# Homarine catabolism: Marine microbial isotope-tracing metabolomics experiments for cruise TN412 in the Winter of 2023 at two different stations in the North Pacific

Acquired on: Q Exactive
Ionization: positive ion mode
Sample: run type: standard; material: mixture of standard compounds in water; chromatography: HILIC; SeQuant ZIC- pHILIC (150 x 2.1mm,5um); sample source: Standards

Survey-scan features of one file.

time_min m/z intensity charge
0.04 95.050 1.5e6 -
0.04 77.039 9.4e5 1
0.05 158.027 8.9e6 1
0.05 141.000 2.8e6 1
0.05 91.055 1.8e6 -
0.05 371.101 2.4e5 -
0.08 74.061 4.9e6 -
0.08 84.056 3.5e6 -
0.08 60.045 1.8e6 -
0.08 75.056 1.8e6 -
0.08 99.056 1.4e6 -
0.08 85.040 9.8e5 -
0.08 84.045 7.7e5 -
0.08 116.082 5.3e5 -
0.08 124.041 5.1e5 -
0.08 61.040 4.8e5 -
0.08 68.050 4.1e5 -
0.08 122.071 3.7e5 -
0.08 81.045 3.1e5 -
0.08 228.069 2.6e5 -
0.08 210.058 2.6e5 -
0.08 100.040 2.5e5 -
0.08 72.045 2.5e5 -
0.08 102.055 2.4e5 -
0.10 231.116 4.0e6 1
0.12 111.092 6.8e6 1
0.12 99.092 1.3e6 -
0.12 88.076 1.2e6 1
0.12 132.102 5.3e5 -
0.12 259.148 4.1e5 -
0.12 73.077 3.6e5 -
0.13 74.097 6.9e6 1
0.13 113.108 5.1e6 -
0.13 115.123 2.8e6 -
0.13 96.081 1.6e6 -
0.13 70.066 1.2e6 -
0.13 118.065 1.0e6 -
0.13 102.128 3.8e5 -
0.13 90.092 3.2e5 -
0.13 112.076 3.0e5 -
0.13 116.107 2.9e5 -
0.13 98.097 2.9e5 -
0.15 72.081 3.9e6 1
0.15 367.094 8.1e5 -
0.15 324.077 4.6e5 -
0.20 309.041 5.9e5 -
0.20 339.264 3.7e5 1
0.21 128.954 1.3e7 1
0.21 234.918 1.6e6 1
0.21 168.946 1.2e6 -
0.21 274.910 8.7e5 1
0.23 340.882 3.1e5 -
0.24 62.982 2.5e6 -
0.42 64.016 3.1e5 -
0.48 96.081 5.8e5 -
0.54 296.046 9.6e6 1
0.54 341.103 1.4e6 -
0.54 70.066 4.8e5 -
0.54 88.076 4.5e5 -
0.54 96.089 3.3e5 -
0.72 269.035 1.1e6 -
0.79 104.071 3.4e5 -
1.38 112.087 2.7e5 -
1.72 92.037 9.9e5 -
1.74 98.072 4.5e5 -
1.74 72.081 4.0e5 -
1.75 96.089 3.7e5 -
1.86 98.072 1.3e6 -
1.86 73.077 1.2e6 -
1.86 101.071 1.0e6 -
1.86 112.087 8.6e5 -
1.86 97.076 5.6e5 -
1.86 140.082 4.3e5 -
1.86 122.071 3.3e5 -
1.86 110.072 3.2e5 -
1.86 85.077 2.6e5 -
2.03 560.263 2.5e5 -
2.06 533.326 6.8e6 1
2.06 118.065 9.7e5 -
2.06 516.299 8.7e5 1
2.06 538.281 8.3e5 1
2.06 498.288 6.2e5 1
2.06 88.076 4.1e5 1
2.06 194.085 4.0e5 -
2.06 606.415 3.4e5 1
2.06 561.357 3.4e5 1
2.06 480.278 3.2e5 1
2.06 462.267 3.2e5 1
2.08 96.089 3.6e5 -
2.11 114.092 5.9e5 -
2.16 98.072 9.5e5 -
2.16 73.077 7.4e5 -
2.16 112.087 4.8e5 -
2.16 101.071 4.4e5 -
2.22 96.089 3.5e5 -
2.28 239.139 1.7e6 1
2.28 284.197 1.3e6 1
2.28 336.129 2.5e5 1
2.29 98.072 3.4e6 -
2.29 112.087 2.3e6 -
2.29 73.077 2.2e6 -
2.29 124.087 1.9e6 1
2.29 101.071 1.7e6 -
2.29 97.076 1.4e6 -
2.29 140.082 1.3e6 -
2.29 247.167 1.3e6 1
2.29 110.072 1.2e6 -
2.29 122.071 1.2e6 -
2.29 164.093 9.1e5 1
2.29 137.082 8.9e5 -
2.29 136.087 7.1e5 -
2.29 151.097 6.3e5 -
2.29 125.082 6.1e5 -
2.29 84.056 4.8e5 -
2.29 85.077 4.7e5 -
2.29 125.071 4.3e5 -
2.29 126.066 4.1e5 -
2.29 102.067 4.0e5 -
2.29 123.041 3.8e5 1
2.29 113.071 3.8e5 -
2.29 99.056 3.7e5 -
2.29 193.108 3.6e5 -
2.29 190.107 3.5e5 1
2.29 152.082 3.5e5 -
2.29 117.066 3.4e5 -
2.29 165.114 3.2e5 -
2.29 127.087 3.1e5 -
2.29 128.082 3.1e5 -
2.29 166.098 3.0e5 -
2.29 138.066 2.9e5 -
2.29 108.056 2.8e5 -
2.29 115.087 2.7e5 -
2.31 204.087 4.2e5 -
2.57 96.089 2.9e5 -
2.72 128.954 5.6e5 -
2.74 123.055 1.2e7 1
2.75 96.089 3.3e5 -
2.80 98.072 3.7e5 -
2.85 144.982 2.6e5 -
2.95 96.089 3.7e5 -
3.03 146.081 6.6e5 -
3.03 76.040 2.4e5 -
3.11 168.991 3.0e5 -
3.12 384.220 3.3e5 1
3.42 98.072 4.8e6 -
3.42 112.087 2.9e6 -
3.42 73.077 2.8e6 -
3.42 101.071 2.3e6 -
3.42 97.076 1.8e6 -
3.42 83.061 1.7e6 1
3.42 110.072 1.4e6 -
3.42 140.082 1.3e6 -
3.42 124.087 1.1e6 1
3.42 137.082 9.7e5 -
3.42 122.071 9.1e5 -
3.42 87.056 7.4e5 -
3.42 85.077 6.2e5 -
3.42 125.082 5.9e5 -
3.42 136.087 5.5e5 -
3.42 102.067 5.3e5 -
3.42 113.071 5.2e5 -
3.42 84.056 4.9e5 -
3.42 103.087 4.8e5 -
3.42 99.056 4.8e5 -
3.42 111.092 4.7e5 -
3.42 95.061 4.6e5 -
3.42 126.066 4.2e5 -
3.42 99.092 4.1e5 -
3.42 87.092 3.9e5 -
3.42 127.087 3.9e5 -
3.42 75.056 3.8e5 -
3.42 152.083 3.6e5 -
3.42 125.071 3.6e5 -
3.42 114.066 3.6e5 -
3.42 117.066 3.6e5 -
3.42 165.113 3.5e5 -
3.42 138.066 3.1e5 -
3.42 123.067 2.9e5 -
3.42 166.097 2.7e5 -
3.42 111.056 2.7e5 -
3.45 118.065 1.0e6 -
3.45 74.097 6.7e5 -
3.57 458.111 2.8e5 -
3.58 151.075 2.1e6 1
3.58 445.116 4.4e5 -
3.58 549.128 3.0e5 -
3.60 150.077 1.2e8 1
3.60 400.058 7.5e5 -
3.63 98.072 6.6e5 -
3.63 112.087 3.4e5 -
3.63 110.072 3.0e5 -
3.63 122.071 2.6e5 -
3.70 96.089 4.6e5 -
3.70 272.970 3.6e5 -
3.70 113.109 2.6e5 -
3.81 128.954 4.2e5 -
4.04 98.072 1.5e6 -
4.04 112.087 1.3e6 -
4.04 97.076 9.6e5 -
4.04 110.072 7.9e5 -
